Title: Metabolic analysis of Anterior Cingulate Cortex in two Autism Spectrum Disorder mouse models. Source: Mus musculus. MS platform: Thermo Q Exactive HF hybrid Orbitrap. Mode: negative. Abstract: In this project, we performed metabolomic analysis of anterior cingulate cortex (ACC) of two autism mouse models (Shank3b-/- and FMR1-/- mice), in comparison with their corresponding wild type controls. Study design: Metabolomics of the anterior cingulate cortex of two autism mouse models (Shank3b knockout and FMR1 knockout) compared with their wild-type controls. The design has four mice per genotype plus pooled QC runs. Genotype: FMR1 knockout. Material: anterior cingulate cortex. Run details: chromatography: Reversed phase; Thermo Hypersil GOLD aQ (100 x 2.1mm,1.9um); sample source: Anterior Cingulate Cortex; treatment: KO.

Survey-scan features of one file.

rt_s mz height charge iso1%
146 116.907 1.9e5 - -
147 235.909 2.9e5 - -
147 234.911 1.8e5 - -
147 235.912 2.0e5 - -
147 235.044 1.6e5 - -
147 234.915 1.3e5 - -
147 116.952 2.1e5 - -
147 235.040 1.8e5 - -
148 373.918 1.2e5 - -
149 217.004 7.3e5 - -
149 143.072 2.4e5 - -
149 176.951 2.3e5 - -
149 234.988 1.7e5 - -
149 116.933 1.3e5 - -
149 236.039 3.0e5 - -
149 240.969 2.5e5 - -
150 238.969 9.1e5 - -
150 297.244 1.1e5 - -
150 235.985 2.4e5 - -
150 208.951 5.5e5 - -
150 245.984 1.5e5 - -
151 368.928 5.8e5 - -
151 236.036 2.2e5 - -
151 413.932 2.0e5 - -
151 190.986 1.8e5 - -
151 442.053 1.3e5 - -
152 281.249 8.1e5 - -
152 235.988 2.2e5 - -
152 116.951 2.0e5 - -
152 234.990 1.5e5 - -
152 236.039 2.9e5 - -
153 235.913 1.5e5 - -
153 116.907 1.9e5 - -
154 218.104 1.2e6 1 10
155 446.906 1.1e5 - -
155 221.959 1.0e6 - -
155 356.908 2.5e5 - -
155 222.956 2.1e5 - -
155 116.951 1.9e5 - -
156 271.941 9.7e5 - -
